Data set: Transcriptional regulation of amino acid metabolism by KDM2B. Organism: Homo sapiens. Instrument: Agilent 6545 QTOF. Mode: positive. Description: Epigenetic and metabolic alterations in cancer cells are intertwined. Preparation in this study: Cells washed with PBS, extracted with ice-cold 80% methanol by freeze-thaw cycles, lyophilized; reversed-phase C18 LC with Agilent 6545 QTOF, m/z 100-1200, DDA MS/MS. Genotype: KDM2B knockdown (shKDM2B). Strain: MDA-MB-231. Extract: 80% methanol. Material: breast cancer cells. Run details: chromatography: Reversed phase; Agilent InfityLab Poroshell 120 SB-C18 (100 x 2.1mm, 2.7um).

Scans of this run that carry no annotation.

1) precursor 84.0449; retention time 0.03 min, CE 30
55.0552|2
56.0502|17
71.9524|1
84.0454|100

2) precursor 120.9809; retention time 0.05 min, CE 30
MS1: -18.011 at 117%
55.9358|15
84.9607|100
111.0232|33

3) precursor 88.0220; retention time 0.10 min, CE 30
69.0706|2
70.0662|100
72.9988|6

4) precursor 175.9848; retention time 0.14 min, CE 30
62.9907|2
74.9383|3
86.0068|3
88.0221|100
89.0253|2
95.0168|2
114.9570|16
115.9642|10
116.9728|7
117.9800|15
128.9508|2
130.0325|87
131.0359|5
132.9672|7
133.9748|2
143.9590|3
161.0113|2
161.9709|5

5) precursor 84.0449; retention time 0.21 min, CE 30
55.0553|2
56.0506|20
56.9655|1
71.9524|1
84.0454|100

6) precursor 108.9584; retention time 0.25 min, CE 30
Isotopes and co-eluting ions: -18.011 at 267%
67.0551|100
80.0502|100
81.0347|37

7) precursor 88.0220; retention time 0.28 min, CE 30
56.0502|3
58.0663|2
68.0504|2
69.0707|4
70.0662|100
72.9986|8

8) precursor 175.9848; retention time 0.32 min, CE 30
77.0063|2
86.0068|3
88.0221|100
89.0255|3
95.0168|2
114.9570|14
115.9642|8
116.9728|6
117.9800|12
130.0325|90
131.0359|7
132.9671|5
143.9589|2
161.0087|3
161.9687|4

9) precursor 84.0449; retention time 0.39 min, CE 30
55.0552|2
56.0503|19
71.9530|1
84.0454|100

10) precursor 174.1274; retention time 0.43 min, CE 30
72.9379|10
88.0222|100
89.9406|3
90.9482|5
98.9844|3
113.9641|21
116.9668|5
128.9508|3
130.0326|88
130.9814|3
131.9751|3
141.9584|10
144.9966|3
156.9973|3
159.0128|34
160.0137|10
161.0088|5
174.1288|49

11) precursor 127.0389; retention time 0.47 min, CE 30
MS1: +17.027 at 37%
81.0340|12
82.0656|21
83.0861|13
84.0812|11
84.8691|9
100.0760|10
109.0290|25
127.0391|100

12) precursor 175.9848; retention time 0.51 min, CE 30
74.9383|2
86.0068|2
88.0221|100
89.0256|3
114.9570|13
115.9644|7
116.9729|6
117.9801|12
130.0326|87
131.0361|5
132.9675|5
143.9589|2
161.0090|3
161.9713|3

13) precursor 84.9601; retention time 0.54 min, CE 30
53.0031|3
56.0506|100
56.9659|7
67.0551|4
71.9530|9
84.9604|32

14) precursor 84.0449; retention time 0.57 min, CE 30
55.0551|1
56.0502|18
56.9655|1
71.9530|1
84.0454|100

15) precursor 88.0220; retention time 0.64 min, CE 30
56.0505|4
68.0504|3
69.0706|3
70.0662|100
72.9987|7

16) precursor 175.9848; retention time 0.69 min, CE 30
62.9907|2
86.0068|3
88.0221|100
89.0262|3
95.0168|2
98.9854|2
114.9570|15
115.9643|9
116.9728|6
117.9799|12
130.0325|89
131.0356|5
132.9668|5
143.9589|2
161.0105|4
161.9709|4

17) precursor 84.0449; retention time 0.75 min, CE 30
55.0551|1
56.0506|19
56.9659|1
71.9530|1
84.0454|100

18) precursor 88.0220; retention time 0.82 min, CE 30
56.0506|4
68.0503|2
69.0707|3
70.0661|100
72.9987|7

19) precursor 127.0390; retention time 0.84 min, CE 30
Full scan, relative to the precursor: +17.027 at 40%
55.0187|8
72.9248|8
81.0707|11
82.0656|13
83.0869|8
84.0819|7
85.0519|11
100.0769|10
109.0290|16
127.0391|100

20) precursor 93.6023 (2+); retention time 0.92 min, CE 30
55.0551|2
57.0582|49
57.5598|2
58.0659|18
70.0662|10
71.0737|100
71.5753|6
72.0816|27
84.0818|14
85.0891|11
112.1128|33
113.1160|2

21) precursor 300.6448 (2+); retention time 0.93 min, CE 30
69.9213|4
74.0608|24
85.0287|5
86.0606|37
98.0606|13
110.0609|9
140.0701|5
158.0812|16
176.0914|61
177.0951|4
221.1230|7
246.1200|12
263.1460|100
264.1488|9
407.1906|44
408.1926|6
425.2001|56
426.1999|9

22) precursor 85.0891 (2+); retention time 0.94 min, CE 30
55.0552|13
56.0503|40
57.0582|80
57.5598|4
58.0660|8
67.0551|3
69.9650|4
70.0662|32
71.0737|100
71.5752|6
71.9525|5
72.0815|5
112.1128|28
113.1160|2

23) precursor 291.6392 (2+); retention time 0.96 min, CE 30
74.0607|30
85.0288|5
86.0606|46
98.0606|15
110.0605|11
140.0701|5
158.0814|14
176.0913|51
177.0952|7
221.1260|9
246.1200|13
256.1349|16
263.1456|67
264.1489|7
365.1687|10
390.1625|10
407.1900|100
408.1900|13

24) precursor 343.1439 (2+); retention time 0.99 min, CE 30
70.8509|7
74.0606|20
86.0606|26
98.0607|9
110.0609|8
140.0701|4
158.0813|13
176.0913|44
203.2219|4
214.1388|84
221.1265|6
246.1204|10
263.1457|100
264.1489|7
291.1408|15
321.1540|9
466.2068|5
510.1951|15

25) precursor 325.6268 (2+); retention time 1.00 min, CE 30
74.0608|48
98.0607|18
110.0609|17
140.0701|14
173.0724|18
176.0914|45
179.5891|39
185.0734|20
186.0805|25
206.0762|20
215.0844|17
223.0760|15
263.1459|100
303.1287|22
333.1505|21
371.1529|50
372.1569|16
407.1902|16

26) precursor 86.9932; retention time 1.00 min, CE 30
56.0506|3
58.0659|3
68.9831|94
70.0661|24
71.0130|2
72.9987|2
86.9934|100

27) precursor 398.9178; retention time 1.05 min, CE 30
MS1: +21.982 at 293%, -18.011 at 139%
71.0147|15
80.9489|71
90.9776|100
140.1440|6
168.1479|59
204.9585|12
210.1594|13
214.1421|15
215.1413|6
216.1384|16
240.1555|17
256.9303|6
262.1529|16
266.9272|18
274.9414|10
284.9396|25
330.2000|11
388.9227|9

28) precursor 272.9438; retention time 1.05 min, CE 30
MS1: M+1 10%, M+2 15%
90.9777|100
204.9580|4

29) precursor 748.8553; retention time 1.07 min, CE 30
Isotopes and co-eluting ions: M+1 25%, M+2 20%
90.9776|44
158.9633|47
204.9582|8
226.9523|100
227.9549|2
272.9456|75
273.9449|9
340.9319|9
408.9189|3

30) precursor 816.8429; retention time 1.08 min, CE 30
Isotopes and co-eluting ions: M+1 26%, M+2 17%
90.9769|30
158.9635|32
204.9583|4
226.9526|100
227.9544|2
272.9460|57
273.9453|6
340.9320|11
362.9285|3
408.9182|4
